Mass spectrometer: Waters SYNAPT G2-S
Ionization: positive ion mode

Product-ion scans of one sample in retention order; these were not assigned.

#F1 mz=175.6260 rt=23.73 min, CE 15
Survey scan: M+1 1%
100.0756	100
115.0578	63
116.9200	63
162.0921	50
164.8493	44
135.0117	40
151.9887	37
136.0217	34
123.8653	33
168.0043	33
118.0240	29
159.8192	29

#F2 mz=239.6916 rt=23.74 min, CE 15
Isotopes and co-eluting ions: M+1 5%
210.1551	100
120.0827	62
205.1338	46
193.0972	45
98.9610	42
157.9812	38
112.0792	36
136.0779	35
164.0679	32
177.1026	30
151.0515	30
58.0673	29
108.0444	29
151.0889	27
182.1210	26
166.0899	26
221.1118	24
159.8341	23
163.0888	23
192.0814	23
176.0697	21
190.1232	21

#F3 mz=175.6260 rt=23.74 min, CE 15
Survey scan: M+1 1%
111.8549	100
98.9612	94
110.0601	78
97.8979	35

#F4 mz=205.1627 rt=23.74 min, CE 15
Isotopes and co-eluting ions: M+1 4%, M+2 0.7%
133.0995	100
150.0610	79
100.0768	74
119.0849	70
160.2072	69
181.1062	66
164.0703	62
93.0696	60
136.0371	58
151.0961	58
111.0650	57
150.0943	54
180.1426	54
77.0400	51
110.0990	50
117.1352	46
136.0430	43
143.1218	40
175.9313	40
146.0924	39
165.1047	39
120.0820	38

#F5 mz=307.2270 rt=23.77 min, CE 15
277.6978	100
240.1404	80
248.1499	78
78.9707	72
213.1539	57
211.1418	54
239.1581	47
278.1824	47
173.0215	46
144.1291	44
150.8078	42
278.6947	40
180.1022	40
75.9338	39
187.1382	38
224.1113	38
206.1400	38
68.0949	36
193.1342	36
179.1209	35
139.1259	33
186.1349	33

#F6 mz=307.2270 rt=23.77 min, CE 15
180.1044	100
166.0871	96
202.1220	92
247.1428	87
249.1613	83
267.1733	71
167.0895	68
280.1706	64
124.0751	59
261.1597	59
273.1329	58
81.0707	55
85.0767	54
221.1658	53
180.1149	52
171.1643	50
115.0558	45
281.1777	45
152.1075	44
235.1458	43
267.2274	43
112.0746	42

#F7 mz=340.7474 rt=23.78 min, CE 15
282.2790	100
283.2827	45
313.1822	33
137.0766	25
210.9955	24
292.1755	24
182.1321	23
340.7444	22
216.1410	21
311.7205	20
120.8460	19
84.8710	19
156.8701	17
167.0948	16
175.0918	16
234.0896	15
320.2286	15
320.2169	14
220.7811	14
281.9142	14
310.2107	14
197.2405	14

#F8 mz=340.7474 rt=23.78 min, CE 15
282.2804	100
311.7063	27
324.9876	25
239.1786	22
193.1288	21
69.8970	20
153.1143	17
238.1675	16
158.1080	16
67.0563	15
145.1010	15
226.1706	15
311.2084	15
313.1911	15
196.1419	14
211.1424	14
275.1816	14
282.2507	13
118.1482	13
261.1546	13
293.2929	12
254.1229	12

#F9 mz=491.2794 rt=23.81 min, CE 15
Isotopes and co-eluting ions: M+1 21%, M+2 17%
432.2048	100
491.2773	31
294.1713	19
433.2082	18
294.1631	8
191.1069	7
414.1912	6
434.2018	6
163.1130	6
248.1646	5
178.1275	5
268.1537	5
386.1989	5
436.3554	4
237.0806	4
276.0809	4
206.1190	4
69.0704	3
162.1294	3
305.1808	3
119.0869	3
412.1782	3

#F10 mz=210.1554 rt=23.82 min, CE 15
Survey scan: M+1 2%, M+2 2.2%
109.0777	100
111.0632	80
168.1035	56
179.1126	53
134.0960	44
136.1138	44
137.0753	40
188.8135	36
112.9681	31
146.0989	31
194.0780	29
134.9952	25

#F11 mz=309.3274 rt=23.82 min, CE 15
309.3277	100
268.2635	5
138.0945	3
158.0994	3
175.0989	3
182.1172	3
154.1226	3
205.1638	3
202.1221	3
149.0684	3
164.1060	2
202.1127	2
155.0013	2
201.1414	2
254.2472	2
181.9959	2
110.0616	2
174.1273	2
224.1281	2
291.1736	2
276.1609	2
121.0648	2

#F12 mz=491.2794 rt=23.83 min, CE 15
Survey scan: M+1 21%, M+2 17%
432.2052	100
491.2787	46
294.1712	30
433.2103	27
276.1581	11
266.1764	8
434.2126	8
431.1861	7
414.1962	5
78.9844	5
434.2014	5
435.1828	4
197.1902	4
415.2008	4
163.1142	4
208.0343	4
188.1442	3
138.0930	3
237.1166	3
295.1737	3
191.1056	3
433.1767	3

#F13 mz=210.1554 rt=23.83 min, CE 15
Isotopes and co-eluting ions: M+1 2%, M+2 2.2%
118.0762	100
179.0825	56
191.9995	53
149.0443	47
79.0563	33
89.9067	32
91.0553	32
149.0997	31
139.1430	26
151.8489	24
189.1573	23

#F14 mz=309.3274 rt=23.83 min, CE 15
309.3264	100
254.2834	5
279.1757	5
111.0916	4
149.0613	3
112.0777	3
211.0607	3
252.1417	2
112.0722	2
251.1362	2
268.2633	2
280.1812	2
252.9490	2
252.1122	2
251.1449	2
174.0321	2
143.1196	2
171.0941	2
241.1666	2
110.0637	2
250.1613	2
157.0881	2

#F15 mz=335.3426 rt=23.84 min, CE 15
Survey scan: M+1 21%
335.3434	100
309.1989	4
251.9491	3
280.1516	3
235.2211	3
166.0196	3
168.1347	2
58.0204	2
103.0627	2
161.0301	2
280.2969	2
56.9635	2
93.0747	2
256.2657	2
219.7743	2
318.2735	2
170.1548	2
269.2314	2
125.1073	2
126.0965	2
270.2867	2
153.8262	2

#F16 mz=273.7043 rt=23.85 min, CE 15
244.1657	100
143.1199	68
205.1366	66
120.0820	48
145.1187	46
178.1259	42
138.0743	40
178.2205	40
93.0695	40
225.1633	38
151.0210	37
96.0462	35
124.0773	34
176.1100	34
253.2347	33
193.0179	32
116.0487	30
152.0910	30
118.0691	29
109.0759	26
250.1517	26
219.0943	26

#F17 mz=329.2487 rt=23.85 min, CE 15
112.0761	100
272.1419	75
306.1725	64
78.9849	64
211.1388	61
306.1658	60
270.1970	60
269.2682	50
262.1809	48
174.1002	46
72.0831	44
205.0889	43
301.6792	41
264.1346	40
166.0817	40
163.1151	39
200.1425	36
60.0821	35
171.1217	35
106.0741	34
161.0733	34
307.1176	33

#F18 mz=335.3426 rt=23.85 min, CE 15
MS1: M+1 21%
335.3440	100
277.1608	4
123.1182	3
309.2063	3
280.2997	3
107.0855	3
181.1299	2
126.0911	2
154.0541	2
293.2898	2
98.0862	2
296.3282	2
93.0331	2
166.1196	2
209.0108	1
298.7395	1
300.1894	1
151.0633	1
178.1250	1
304.3669	1
201.1165	1
240.2680	1

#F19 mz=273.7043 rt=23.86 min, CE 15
136.0780	100
244.1645	89
143.1194	75
223.1048	70
78.9847	60
181.1055	54
121.0660	51
194.0814	50
79.0565	49
252.1105	46
149.0980	44
107.0510	43
71.0501	39
93.0712	38
96.0447	37
119.0853	37
194.1208	37
219.1117	37
108.0833	34
164.1064	34
180.0983	34
150.0921	33

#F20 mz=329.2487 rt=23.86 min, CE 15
272.1432	100
112.0750	73
78.9858	71
113.0427	68
118.0810	68
164.1064	67
300.2082	66
166.0920	64
67.0559	62
165.0829	59
188.0311	59
182.1135	56
300.6925	52
86.0147	49
236.1694	49
178.0804	48
270.1646	48
203.1238	45
209.1373	44
301.1945	44
300.7022	43
301.7621	42

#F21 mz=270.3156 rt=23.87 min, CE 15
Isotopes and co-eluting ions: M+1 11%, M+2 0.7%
270.3168	100
123.0827	15
254.0760	13
145.1161	13
173.1095	11
174.0940	11
201.1274	10
159.0975	10
235.8246	9
111.0450	9
157.0986	9
261.0621	8
168.1062	7
168.1009	7
191.1148	7
230.1555	7
236.1276	7
88.1075	7
143.1166	7
72.0303	6
236.9794	6
93.0704	6

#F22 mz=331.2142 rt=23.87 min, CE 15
125.1066	100
300.7022	74
288.2657	67
190.1249	59
207.0355	58
109.1016	56
273.1415	53
238.1366	50
164.1082	50
172.0928	47
301.6770	47
302.6798	45
302.1820	44
266.1774	43
112.0992	43
213.1598	43
177.1105	41
240.2734	41
203.1230	40
324.1746	39
240.2649	39
119.0875	38

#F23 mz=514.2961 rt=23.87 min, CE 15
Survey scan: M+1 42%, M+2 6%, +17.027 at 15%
514.2967	100
455.2267	46
455.2186	32
464.3579	27
456.2258	25
454.2346	24
317.1834	22
455.2428	20
289.1906	17
190.1237	14
181.1081	12
386.3245	11
486.0764	11
261.1589	11
200.9143	11
440.3112	10
212.2006	10
419.3054	10
427.2206	10
159.1185	9
176.1422	9
163.0776	9

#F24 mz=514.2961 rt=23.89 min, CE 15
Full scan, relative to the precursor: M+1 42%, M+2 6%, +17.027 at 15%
514.2961	100
455.2209	50
455.2426	26
456.2213	25
204.1368	18
457.2231	16
396.2036	16
454.2343	14
464.3718	13
464.3620	12
250.1595	12
317.1832	11
101.0433	10
188.1438	10
261.1597	10
296.1965	9
488.7411	8
455.2795	8
374.1642	7
294.2196	7
456.2323	7
338.1938	7

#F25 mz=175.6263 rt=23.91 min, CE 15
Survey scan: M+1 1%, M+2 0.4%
95.3415	100
88.7570	53
139.7009	47
88.4680	46
144.1970	41
161.2797	41
96.3342	37
72.8443	36
111.3700	31
158.0753	29
136.0256	23
168.2742	23
60.4383	21

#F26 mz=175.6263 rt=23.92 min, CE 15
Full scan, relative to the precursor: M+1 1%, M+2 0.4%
107.0759	100
121.0636	86
115.1237	75
159.1500	71
144.1200	68
151.0990	61
94.9020	54

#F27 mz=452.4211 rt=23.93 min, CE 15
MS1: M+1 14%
335.3447	100
452.4236	82
337.3564	54
396.2479	36
394.3337	24
337.3645	18
433.8200	15
368.8570	14
118.0857	14
199.9094	13
413.0149	12
189.8477	12
266.1597	12
418.2378	12
336.3519	12
421.1170	11
339.7212	11
379.7506	11
407.9367	11
413.7903	11
352.3343	10
423.1707	10

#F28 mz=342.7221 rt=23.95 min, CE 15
313.1869	100
313.6877	58
325.2207	48
246.9428	47
86.9921	39
121.0690	39
226.1162	39
259.9086	38
213.2492	38
107.0849	34
208.2091	32
197.0981	32
200.9182	32
228.7936	31
277.8586	28
93.0722	26
147.8842	26
152.0694	25
119.0855	24
292.0744	24
302.1394	24
178.0876	24

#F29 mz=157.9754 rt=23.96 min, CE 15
132.8296	100
62.9771	85
144.0783	75
104.0497	42
137.0961	42

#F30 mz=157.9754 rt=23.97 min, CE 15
105.2370	100
89.0191	44
